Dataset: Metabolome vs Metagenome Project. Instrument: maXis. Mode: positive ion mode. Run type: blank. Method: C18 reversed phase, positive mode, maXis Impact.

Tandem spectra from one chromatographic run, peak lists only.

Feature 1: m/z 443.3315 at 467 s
mz 443.3349 abund 999 / mz 441.2391 abund 65 / mz 401.1896 abund 71 /
mz 396.2991 abund 61 / mz 373.2252 abund 65 / mz 362.2845 abund 63 /
mz 349.2403 abund 62 / mz 341.1927 abund 66 / mz 316.9804 abund 67 /
mz 303.1959 abund 70 / mz 298.1220 abund 75 / mz 281.1104 abund 83 /
mz 267.1657 abund 76 / mz 240.9882 abund 76 / mz 233.1345 abund 74 /
mz 227.0974 abund 75 / mz 213.1137 abund 85 / mz 203.1767 abund 88 /
mz 197.0436 abund 66 / mz 185.0458 abund 61 / mz 173.0717 abund 66 /
mz 167.0831 abund 63 / mz 165.1180 abund 102 / mz 154.9409 abund 83 /
mz 136.0655 abund 106 / mz 134.0740 abund 96 / mz 80.9470 abund 105 /
mz 78.0350 abund 83

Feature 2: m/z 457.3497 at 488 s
mz 457.3490 abund 999 / mz 455.3354 abund 42 / mz 416.1546 abund 39 /
mz 415.0888 abund 40 / mz 413.2592 abund 40 / mz 412.0648 abund 40 /
mz 403.2348 abund 47 / mz 369.7805 abund 40 / mz 365.1316 abund 52 /
mz 358.2320 abund 47 / mz 353.1631 abund 49 / mz 349.2254 abund 43 /
mz 315.6616 abund 48 / mz 312.2414 abund 57 / mz 309.0705 abund 39 /
mz 300.1609 abund 40 / mz 287.2799 abund 52 / mz 283.2643 abund 50 /
mz 268.2618 abund 53 / mz 256.2705 abund 46 / mz 242.2737 abund 41 /
mz 230.9300 abund 45 / mz 221.1750 abund 44 / mz 174.0774 abund 45 /
mz 174.0328 abund 59 / mz 163.1112 abund 48 / mz 151.1155 abund 40 /
mz 135.0032 abund 44

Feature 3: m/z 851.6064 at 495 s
mz 851.6046 abund 326 / mz 790.6877 abund 73 / mz 736.0843 abund 72 /
mz 663.2090 abund 80 / mz 583.1592 abund 78 / mz 554.4868 abund 76 /
mz 553.5074 abund 97 / mz 552.5081 abund 321 / mz 551.5012 abund 999 /
mz 549.3056 abund 75 / mz 509.3233 abund 91 / mz 500.7370 abund 73 /
mz 439.8328 abund 83 / mz 408.9393 abund 71 / mz 380.9223 abund 85 /
mz 340.7700 abund 75 / mz 302.1143 abund 87 / mz 301.1144 abund 227 /
mz 299.2548 abund 97 / mz 299.1938 abund 71 / mz 276.1331 abund 81 /
mz 263.0970 abund 146 / mz 259.1362 abund 75 / mz 231.0660 abund 72 /
mz 148.8998 abund 82 / mz 128.9538 abund 80 / mz 123.1159 abund 72 /
mz 96.0888 abund 69

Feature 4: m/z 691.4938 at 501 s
mz 691.4952 abund 999 / mz 630.7137 abund 75 / mz 622.0096 abund 71 /
mz 592.7462 abund 72 / mz 535.0599 abund 68 / mz 520.8320 abund 97 /
mz 476.0053 abund 71 / mz 411.2860 abund 74 / mz 411.0764 abund 79 /
mz 407.9547 abund 71 / mz 404.8649 abund 75 / mz 402.7596 abund 93 /
mz 397.2650 abund 66 / mz 368.1346 abund 84 / mz 360.8457 abund 71 /
mz 358.9169 abund 79 / mz 301.1396 abund 101 / mz 263.0291 abund 76 /
mz 243.9317 abund 81 / mz 240.9263 abund 66 / mz 233.0372 abund 88 /
mz 227.9518 abund 88 / mz 201.0991 abund 68 / mz 191.1335 abund 84 /
mz 178.0948 abund 72 / mz 165.1000 abund 89 / mz 147.0932 abund 97 /
mz 130.0827 abund 93

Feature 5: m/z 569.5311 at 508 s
mz 569.5317 abund 999 / mz 567.4120 abund 111 / mz 552.5244 abund 130 /
mz 551.5268 abund 165 / mz 489.0834 abund 110 / mz 356.8370 abund 108 /
mz 331.2997 abund 198 / mz 319.2953 abund 107 / mz 318.2570 abund 107 /
mz 317.2481 abund 166 / mz 315.1991 abund 345 / mz 313.2993 abund 143 /
mz 312.3290 abund 144 / mz 305.3454 abund 104 / mz 301.2096 abund 196 /
mz 295.2773 abund 155 / mz 295.0234 abund 108 / mz 284.3034 abund 256 /
mz 201.9174 abund 133 / mz 132.0969 abund 105 / mz 129.0711 abund 105 /
mz 117.0392 abund 136 / mz 115.0576 abund 110 / mz 114.0809 abund 121 /
mz 109.0314 abund 125 / mz 103.0604 abund 108 / mz 101.0421 abund 205 /
mz 99.0280 abund 104

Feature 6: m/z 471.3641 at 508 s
mz 471.3663 abund 999 / mz 468.3033 abund 65 / mz 467.2242 abund 50 /
mz 463.1210 abund 49 / mz 455.3592 abund 50 / mz 454.3968 abund 51 /
mz 452.7076 abund 59 / mz 431.2569 abund 54 / mz 427.1262 abund 61 /
mz 424.1159 abund 46 / mz 417.3351 abund 55 / mz 385.1198 abund 54 /
mz 363.3290 abund 60 / mz 354.2619 abund 57 / mz 334.2543 abund 46 /
mz 332.9871 abund 60 / mz 302.2167 abund 56 / mz 262.0819 abund 45 /
mz 239.0660 abund 61 / mz 233.1858 abund 60 / mz 232.9643 abund 54 /
mz 223.0946 abund 47 / mz 218.1107 abund 54 / mz 210.0512 abund 49 /
mz 197.0712 abund 55 / mz 192.2205 abund 62 / mz 183.0122 abund 60 /
mz 175.0332 abund 48

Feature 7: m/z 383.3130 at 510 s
mz 383.3122 abund 999 / mz 381.3175 abund 90 / mz 345.2134 abund 93 /
mz 339.3374 abund 207 / mz 331.2198 abund 148 / mz 324.3244 abund 128 /
mz 304.3043 abund 111 / mz 303.3053 abund 136 / mz 276.2055 abund 84 /
mz 259.1552 abund 110 / mz 252.2351 abund 88 / mz 236.0695 abund 87 /
mz 233.2314 abund 170 / mz 227.0912 abund 98 / mz 221.2250 abund 94 /
mz 214.2545 abund 94 / mz 212.1992 abund 94 / mz 156.1368 abund 137 /
mz 150.1394 abund 88 / mz 149.0914 abund 93 / mz 121.0598 abund 104 /
mz 115.0512 abund 83 / mz 114.0908 abund 87 / mz 100.0727 abund 96 /
mz 98.9687 abund 84 / mz 93.0666 abund 96 / mz 85.0304 abund 123 /
mz 84.0872 abund 88

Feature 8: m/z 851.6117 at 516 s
mz 851.6153 abund 243 / mz 807.9948 abund 78 / mz 795.4851 abund 71 /
mz 650.9589 abund 95 / mz 622.4291 abund 82 / mz 553.5084 abund 108 /
mz 552.5038 abund 249 / mz 551.5966 abund 75 / mz 551.5012 abund 999 /
mz 533.2318 abund 78 / mz 495.2406 abund 74 / mz 493.9585 abund 71 /
mz 400.4374 abund 74 / mz 396.2714 abund 75 / mz 379.3294 abund 71 /
mz 374.2551 abund 74 / mz 301.1132 abund 207 / mz 295.1945 abund 83 /
mz 294.8531 abund 90 / mz 225.2259 abund 99 / mz 216.8123 abund 87 /
mz 162.9993 abund 87 / mz 131.8938 abund 73 / mz 126.1340 abund 81 /
mz 113.0578 abund 81 / mz 109.1005 abund 95 / mz 102.0680 abund 101 /
mz 86.0252 abund 103

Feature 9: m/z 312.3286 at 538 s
mz 312.3312 abund 999 / mz 310.3130 abund 110 / mz 296.1412 abund 71 /
mz 294.3070 abund 75 / mz 279.1006 abund 84 / mz 268.3169 abund 96 /
mz 247.0868 abund 77 / mz 212.1218 abund 108 / mz 179.0612 abund 84 /
mz 177.0902 abund 92 / mz 174.0373 abund 93 / mz 173.0605 abund 74 /
mz 165.9281 abund 83 / mz 165.1147 abund 81 / mz 161.0201 abund 92 /
mz 156.0939 abund 77 / mz 153.1474 abund 93 / mz 148.0972 abund 104 /
mz 138.0569 abund 90 / mz 130.1273 abund 96 / mz 116.1084 abund 160 /
mz 115.0952 abund 84 / mz 109.1013 abund 120 / mz 102.0923 abund 122 /
mz 98.1055 abund 95 / mz 93.0681 abund 96 / mz 89.0204 abund 84 /
mz 53.0800 abund 83

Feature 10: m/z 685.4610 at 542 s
mz 685.4597 abund 999 / mz 670.0350 abund 18 / mz 649.9695 abund 19 /
mz 642.5557 abund 31 / mz 641.5495 abund 30 / mz 606.0806 abund 20 /
mz 591.9418 abund 19 / mz 552.3986 abund 17 / mz 496.3278 abund 16 /
mz 425.0870 abund 18 / mz 407.2962 abund 17 / mz 401.2814 abund 17 /
mz 399.2990 abund 24 / mz 386.2866 abund 17 / mz 357.9183 abund 16 /
mz 355.3055 abund 26 / mz 355.2697 abund 18 / mz 353.2998 abund 29 /
mz 353.2550 abund 19 / mz 329.2550 abund 73 / mz 267.0232 abund 17 /
mz 233.1828 abund 18 / mz 135.9918 abund 18 / mz 134.9897 abund 19 /
mz 117.0968 abund 25 / mz 102.0719 abund 28 / mz 95.0875 abund 24 /
mz 90.9842 abund 25

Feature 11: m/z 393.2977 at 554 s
mz 393.2971 abund 174 / mz 391.3480 abund 26 / mz 391.2859 abund 33 /
mz 391.2109 abund 20 / mz 383.8961 abund 26 / mz 379.3293 abund 26 /
mz 347.1994 abund 21 / mz 315.1920 abund 24 / mz 245.0882 abund 21 /
mz 206.1116 abund 26 / mz 197.0658 abund 23 / mz 184.9809 abund 28 /
mz 178.0577 abund 20 / mz 172.9984 abund 27 / mz 164.1156 abund 20 /
mz 159.1219 abund 25 / mz 158.9729 abund 34 / mz 154.0893 abund 24 /
mz 151.0258 abund 35 / mz 150.0271 abund 134 / mz 149.0243 abund 999 /
mz 131.1051 abund 21 / mz 123.0453 abund 22 / mz 122.0330 abund 23 /
mz 121.0294 abund 43 / mz 119.0646 abund 28 / mz 112.0454 abund 31 /
mz 109.1105 abund 28

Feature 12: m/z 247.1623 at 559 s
mz 245.0556 abund 88 / mz 236.9824 abund 84 / mz 231.1372 abund 57 /
mz 209.1064 abund 53 / mz 207.1276 abund 67 / mz 193.0586 abund 62 /
mz 190.1045 abund 95 / mz 189.1081 abund 61 / mz 188.1434 abund 66 /
mz 165.1110 abund 119 / mz 159.9224 abund 46 / mz 149.0936 abund 49 /
mz 148.0812 abund 445 / mz 133.0972 abund 66 / mz 125.0884 abund 251 /
mz 124.0845 abund 999 / mz 123.1400 abund 55 / mz 115.9636 abund 58 /
mz 108.1305 abund 75 / mz 107.0589 abund 308 / mz 105.0664 abund 74 /
mz 53.9203 abund 83

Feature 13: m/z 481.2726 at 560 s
mz 481.2740 abund 999 / mz 479.1984 abund 72 / mz 411.8875 abund 50 /
mz 410.3398 abund 54 / mz 379.9962 abund 50 / mz 376.8098 abund 65 /
mz 372.1436 abund 50 / mz 365.4286 abund 50 / mz 353.2423 abund 51 /
mz 346.1903 abund 56 / mz 343.2155 abund 105 / mz 335.1758 abund 54 /
mz 322.7409 abund 66 / mz 309.8199 abund 67 / mz 299.1916 abund 60 /
mz 296.2076 abund 66 / mz 293.9061 abund 58 / mz 266.1122 abund 50 /
mz 240.9126 abund 55 / mz 237.0436 abund 70 / mz 205.8707 abund 62 /
mz 196.8585 abund 63 / mz 195.0997 abund 59 / mz 193.1111 abund 58 /
mz 184.8855 abund 117 / mz 182.8934 abund 56 / mz 151.0491 abund 59 /
mz 129.0711 abund 63

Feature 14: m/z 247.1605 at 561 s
mz 230.1358 abund 67 / mz 215.0797 abund 50 / mz 213.0641 abund 62 /
mz 212.1688 abund 60 / mz 206.1370 abund 175 / mz 203.1766 abund 64 /
mz 190.1538 abund 54 / mz 189.1081 abund 87 / mz 177.0065 abund 61 /
mz 173.1027 abund 56 / mz 165.1104 abund 198 / mz 165.0827 abund 50 /
mz 165.0112 abund 65 / mz 162.0395 abund 57 / mz 157.0953 abund 71 /
mz 155.0836 abund 58 / mz 149.0879 abund 72 / mz 148.0799 abund 341 /
mz 140.0628 abund 67 / mz 137.0164 abund 60 / mz 136.0827 abund 67 /
mz 126.0903 abund 56 / mz 125.0873 abund 213 / mz 124.0839 abund 999 /
mz 123.0771 abund 82 / mz 107.0576 abund 133 / mz 86.9694 abund 71 /
mz 45.9508 abund 87

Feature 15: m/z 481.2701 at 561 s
mz 481.2706 abund 999 / mz 449.2759 abund 60 / mz 436.4874 abund 100 /
mz 436.2092 abund 65 / mz 421.2886 abund 61 / mz 415.1054 abund 60 /
mz 404.2460 abund 56 / mz 395.2676 abund 56 / mz 387.2658 abund 56 /
mz 367.2744 abund 60 / mz 363.2245 abund 68 / mz 359.2091 abund 77 /
mz 354.9898 abund 74 / mz 351.1425 abund 57 / mz 313.2064 abund 56 /
mz 299.1823 abund 68 / mz 251.0804 abund 76 / mz 235.1203 abund 113 /
mz 233.0733 abund 77 / mz 202.1578 abund 55 / mz 197.0938 abund 85 /
mz 196.0125 abund 63 / mz 193.0044 abund 62 / mz 184.8838 abund 70 /
mz 174.0331 abund 86 / mz 171.9415 abund 67 / mz 123.1124 abund 78 /
mz 113.1286 abund 80

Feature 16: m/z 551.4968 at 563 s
mz 551.4979 abund 999 / mz 549.4742 abund 223 / mz 540.2911 abund 230 /
mz 536.4627 abund 195 / mz 438.9448 abund 181 / mz 408.3162 abund 219 /
mz 375.1786 abund 206 / mz 371.2231 abund 244 / mz 351.2642 abund 237 /
mz 339.1317 abund 230 / mz 315.1852 abund 184 / mz 299.1942 abund 247 /
mz 270.3174 abund 188 / mz 259.1111 abund 237 / mz 257.9700 abund 206 /
mz 242.8935 abund 237 / mz 219.9354 abund 181 / mz 217.0823 abund 195 /
mz 184.8843 abund 338 / mz 165.0627 abund 230 / mz 137.1388 abund 289 /
mz 136.0594 abund 216 / mz 129.0541 abund 206 / mz 123.1140 abund 209 /
mz 109.1010 abund 296 / mz 92.8686 abund 209 / mz 80.9461 abund 233 /
mz 67.9841 abund 251

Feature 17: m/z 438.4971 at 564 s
mz 438.4958 abund 999 / mz 436.3097 abund 62 / mz 396.4057 abund 55 /
mz 371.0775 abund 57 / mz 355.3557 abund 59 / mz 352.3716 abund 66 /
mz 345.2312 abund 65 / mz 329.2040 abund 74 / mz 325.2233 abund 66 /
mz 301.2165 abund 56 / mz 301.1188 abund 64 / mz 273.1257 abund 77 /
mz 271.3218 abund 87 / mz 270.3121 abund 90 / mz 243.2964 abund 81 /
mz 242.2791 abund 112 / mz 242.1536 abund 68 / mz 204.1220 abund 68 /
mz 196.0159 abund 54 / mz 175.1078 abund 60 / mz 173.0758 abund 55 /
mz 165.0397 abund 66 / mz 140.0653 abund 54 / mz 129.1060 abund 88 /
mz 124.0782 abund 70 / mz 103.0373 abund 57 / mz 96.0902 abund 70 /
mz 85.0315 abund 71

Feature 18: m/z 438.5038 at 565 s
mz 438.5029 abund 999 / mz 436.3828 abund 54 / mz 393.2415 abund 53 /
mz 391.2612 abund 45 / mz 353.1664 abund 50 / mz 341.0045 abund 62 /
mz 335.6841 abund 58 / mz 324.1589 abund 46 / mz 321.0133 abund 45 /
mz 318.1738 abund 47 / mz 303.1436 abund 76 / mz 300.8807 abund 49 /
mz 299.2615 abund 53 / mz 299.0834 abund 49 / mz 272.8622 abund 44 /
mz 267.0809 abund 48 / mz 247.1025 abund 45 / mz 235.1022 abund 45 /
mz 222.1664 abund 78 / mz 215.2547 abund 54 / mz 208.1425 abund 55 /
mz 201.0116 abund 44 / mz 194.0162 abund 58 / mz 121.1101 abund 51 /
mz 111.0815 abund 57 / mz 107.0498 abund 46 / mz 105.0721 abund 45 /
mz 90.9750 abund 56

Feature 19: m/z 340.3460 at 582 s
mz 340.3474 abund 999 / mz 338.3336 abund 125 / mz 323.0724 abund 77 /
mz 314.3389 abund 68 / mz 313.1945 abund 68 / mz 298.2943 abund 89 /
mz 296.2810 abund 113 / mz 296.1454 abund 67 / mz 291.0973 abund 84 /
mz 284.2848 abund 66 / mz 255.8327 abund 65 / mz 228.2348 abund 76 /
mz 207.0791 abund 62 / mz 200.1945 abund 59 / mz 186.2126 abund 72 /
mz 182.1818 abund 60 / mz 179.1093 abund 72 / mz 173.0948 abund 109 /
mz 149.1352 abund 106 / mz 142.1260 abund 69 / mz 121.0954 abund 61 /
mz 115.1286 abund 77 / mz 114.0814 abund 69 / mz 110.0934 abund 72 /
mz 102.0908 abund 151 / mz 95.0828 abund 85 / mz 93.0698 abund 102 /
mz 88.0724 abund 84

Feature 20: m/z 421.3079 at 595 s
mz 421.3073 abund 999 / mz 419.2061 abund 49 / mz 419.1532 abund 51 /
mz 367.2536 abund 53 / mz 366.2489 abund 58 / mz 365.2422 abund 545 /
mz 355.9074 abund 45 / mz 333.1188 abund 48 / mz 323.2408 abund 47 /
mz 321.1437 abund 88 / mz 310.1850 abund 74 / mz 309.1821 abund 197 /
mz 283.1614 abund 57 / mz 280.1455 abund 47 / mz 271.1193 abund 51 /
mz 271.0047 abund 45 / mz 257.0708 abund 48 / mz 253.1306 abund 43 /
mz 238.0173 abund 47 / mz 185.0444 abund 55 / mz 184.8847 abund 44 /
mz 158.9601 abund 48 / mz 148.9834 abund 54 / mz 146.9863 abund 47 /
mz 137.0400 abund 55 / mz 113.0716 abund 60 / mz 108.0469 abund 54 /
mz 97.0686 abund 53

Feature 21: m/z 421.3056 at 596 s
mz 421.3077 abund 999 / mz 395.1642 abund 93 / mz 379.8795 abund 100 /
mz 377.2571 abund 174 / mz 366.2510 abund 163 / mz 365.2454 abund 506 /
mz 338.2539 abund 84 / mz 321.1365 abund 108 / mz 310.1833 abund 88 /
mz 309.1804 abund 173 / mz 307.1971 abund 100 / mz 290.1888 abund 92 /
mz 285.1315 abund 90 / mz 285.0946 abund 84 / mz 282.8669 abund 90 /
mz 277.2712 abund 82 / mz 253.1208 abund 169 / mz 223.1313 abund 89 /
mz 221.0577 abund 88 / mz 209.1141 abund 101 / mz 177.8041 abund 111 /
mz 164.9300 abund 88 / mz 153.0728 abund 90 / mz 149.0197 abund 157 /
mz 148.0457 abund 95 / mz 145.0999 abund 82 / mz 135.0319 abund 108 /
mz 106.0660 abund 93

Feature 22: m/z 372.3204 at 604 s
mz 372.3214 abund 999 / mz 370.3074 abund 69 / mz 357.3013 abund 81 /
mz 356.2843 abund 56 / mz 342.2817 abund 50 / mz 329.1949 abund 47 /
mz 328.2231 abund 58 / mz 327.2183 abund 65 / mz 327.1881 abund 49 /
mz 317.1133 abund 50 / mz 302.0359 abund 49 / mz 299.0721 abund 59 /
mz 292.0627 abund 46 / mz 245.1808 abund 60 / mz 244.1578 abund 55 /
mz 220.9704 abund 55 / mz 201.2398 abund 48 / mz 192.1349 abund 53 /
mz 181.1024 abund 47 / mz 165.0872 abund 49 / mz 164.9060 abund 51 /
mz 158.0729 abund 70 / mz 149.0673 abund 48 / mz 148.9775 abund 62 /
mz 109.1004 abund 50 / mz 99.0463 abund 65 / mz 83.0844 abund 66 /
mz 65.9631 abund 54

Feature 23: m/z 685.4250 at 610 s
mz 685.4263 abund 999 / mz 683.4292 abund 85 / mz 679.4330 abund 72 /
mz 671.4151 abund 76 / mz 669.3875 abund 82 / mz 612.3995 abund 109 /
mz 573.4818 abund 101 / mz 554.8742 abund 75 / mz 506.6678 abund 71 /
mz 504.2901 abund 68 / mz 503.9776 abund 81 / mz 503.3129 abund 82 /
mz 496.8581 abund 78 / mz 493.3185 abund 77 / mz 455.3148 abund 92 /
mz 415.9457 abund 81 / mz 409.2613 abund 78 / mz 288.9459 abund 71 /
mz 208.9463 abund 69 / mz 173.1188 abund 94 / mz 172.0898 abund 75 /
mz 171.1002 abund 70 / mz 165.0875 abund 68 / mz 153.1016 abund 82 /
mz 131.1031 abund 76 / mz 124.0766 abund 147 / mz 102.0685 abund 77 /
mz 80.0486 abund 69

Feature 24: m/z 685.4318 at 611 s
mz 685.4369 abund 999 / mz 683.4498 abund 129 / mz 641.9199 abund 120 /
mz 612.8981 abund 116 / mz 584.4265 abund 116 / mz 558.0259 abund 116 /
mz 554.8729 abund 122 / mz 531.6810 abund 138 / mz 526.3448 abund 135 /
mz 525.8478 abund 120 / mz 517.0007 abund 116 / mz 515.0634 abund 118 /
mz 512.3285 abund 146 / mz 496.3112 abund 112 / mz 467.3144 abund 116 /
mz 286.2024 abund 118 / mz 255.1575 abund 129 / mz 223.1570 abund 127 /
mz 215.1614 abund 125 / mz 191.1279 abund 114 / mz 190.1261 abund 127 /
mz 178.0151 abund 149 / mz 176.1475 abund 120 / mz 147.9769 abund 135 /
mz 146.0907 abund 122 / mz 124.9333 abund 120 / mz 90.9799 abund 177 /
mz 80.0515 abund 142

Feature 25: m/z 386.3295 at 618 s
mz 386.3285 abund 999 / mz 384.3109 abund 32 / mz 384.2581 abund 32 /
mz 371.3063 abund 49 / mz 370.3041 abund 59 / mz 340.6781 abund 39 /
mz 339.2011 abund 39 / mz 330.2688 abund 32 / mz 317.1895 abund 40 /
mz 317.1399 abund 35 / mz 297.0903 abund 30 / mz 292.7819 abund 30 /
mz 288.2046 abund 31 / mz 277.1722 abund 29 / mz 273.1361 abund 32 /
mz 270.1611 abund 33 / mz 259.1821 abund 31 / mz 259.0829 abund 30 /
mz 244.0016 abund 31 / mz 232.1657 abund 31 / mz 224.1459 abund 36 /
mz 220.9963 abund 31 / mz 189.1455 abund 31 / mz 168.0710 abund 30 /
mz 139.1133 abund 34 / mz 138.9258 abund 31 / mz 128.1022 abund 36 /
mz 121.1019 abund 28

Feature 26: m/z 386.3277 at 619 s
mz 386.3293 abund 999 / mz 384.2640 abund 39 / mz 371.3062 abund 45 /
mz 368.3242 abund 42 / mz 345.2139 abund 47 / mz 343.2138 abund 44 /
mz 342.6542 abund 38 / mz 339.1893 abund 39 / mz 329.2013 abund 38 /
mz 327.1652 abund 45 / mz 293.1284 abund 39 / mz 288.1399 abund 42 /
mz 282.2282 abund 43 / mz 268.3046 abund 44 / mz 259.0792 abund 42 /
mz 213.0018 abund 36 / mz 197.0730 abund 38 / mz 184.8826 abund 39 /
mz 184.1643 abund 44 / mz 183.1271 abund 38 / mz 174.0766 abund 45 /
mz 151.1420 abund 45 / mz 148.1049 abund 44 / mz 142.8541 abund 44 /
mz 135.1094 abund 52 / mz 100.0739 abund 75 / mz 97.0602 abund 52 /
mz 84.0880 abund 50

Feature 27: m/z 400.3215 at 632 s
mz 400.3215 abund 999 / mz 384.2902 abund 32 / mz 380.2770 abund 33 /
mz 361.3368 abund 30 / mz 355.1687 abund 32 / mz 353.2024 abund 37 /
mz 310.1585 abund 24 / mz 309.1527 abund 29 / mz 297.2652 abund 24 /
mz 290.0167 abund 30 / mz 287.0520 abund 25 / mz 286.0459 abund 23 /
mz 284.2358 abund 25 / mz 280.1120 abund 24 / mz 271.0711 abund 26 /
mz 267.1450 abund 22 / mz 255.0365 abund 36 / mz 236.2196 abund 25 /
mz 233.0577 abund 50 / mz 230.2724 abund 22 / mz 199.0932 abund 26 /
mz 189.0992 abund 24 / mz 175.1755 abund 26 / mz 172.1185 abund 28 /
mz 167.9402 abund 27 / mz 164.1034 abund 23 / mz 133.0832 abund 30 /
mz 129.0551 abund 25

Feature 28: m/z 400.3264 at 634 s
mz 400.3257 abund 999 / mz 384.3042 abund 58 / mz 380.2797 abund 79 /
mz 368.2547 abund 45 / mz 344.1975 abund 74 / mz 343.1993 abund 135 /
mz 342.3413 abund 40 / mz 334.2212 abund 44 / mz 331.1140 abund 44 /
mz 313.1484 abund 40 / mz 311.2773 abund 53 / mz 309.1533 abund 51 /
mz 296.2652 abund 44 / mz 296.0739 abund 50 / mz 287.1462 abund 42 /
mz 286.1769 abund 40 / mz 284.2486 abund 47 / mz 281.9655 abund 40 /
mz 248.0656 abund 53 / mz 220.0475 abund 45 / mz 205.7558 abund 47 /
mz 184.8799 abund 47 / mz 182.0662 abund 51 / mz 172.1127 abund 45 /
mz 150.1205 abund 50 / mz 139.0226 abund 44 / mz 137.0758 abund 40 /
mz 105.0620 abund 61

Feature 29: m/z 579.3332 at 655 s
mz 579.3338 abund 999 / mz 577.3901 abund 111 / mz 576.4039 abund 117 /
mz 534.2929 abund 105 / mz 502.1443 abund 109 / mz 443.1548 abund 109 /
mz 437.1783 abund 121 / mz 411.1711 abund 138 / mz 409.1943 abund 117 /
mz 403.0690 abund 107 / mz 379.1843 abund 148 / mz 374.2305 abund 113 /
mz 374.1957 abund 103 / mz 351.2180 abund 127 / mz 343.2137 abund 178 /
mz 329.2244 abund 115 / mz 328.2368 abund 107 / mz 327.2199 abund 131 /
mz 315.1893 abund 131 / mz 254.0349 abund 113 / mz 226.0593 abund 133 /
mz 198.9939 abund 131 / mz 184.8897 abund 105 / mz 155.0320 abund 129 /
mz 136.0737 abund 103 / mz 134.9305 abund 103 / mz 127.0680 abund 150 /
mz 104.9881 abund 125

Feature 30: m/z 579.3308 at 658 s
mz 579.3350 abund 999 / mz 577.3768 abund 173 / mz 577.1360 abund 94 /
mz 576.3806 abund 90 / mz 525.2341 abund 87 / mz 493.2177 abund 115 /
mz 443.1218 abund 117 / mz 413.1814 abund 113 / mz 373.2737 abund 111 /
mz 371.1949 abund 89 / mz 349.2986 abund 100 / mz 329.1346 abund 92 /
mz 327.2169 abund 205 / mz 324.1872 abund 122 / mz 316.1839 abund 107 /
mz 313.9574 abund 98 / mz 255.0659 abund 111 / mz 241.0718 abund 94 /
mz 233.0074 abund 100 / mz 225.0862 abund 96 / mz 217.0442 abund 128 /
mz 185.8887 abund 106 / mz 174.0338 abund 143 / mz 159.0027 abund 149 /
mz 158.9676 abund 122 / mz 142.1508 abund 106 / mz 95.0118 abund 117 /
mz 90.9748 abund 85
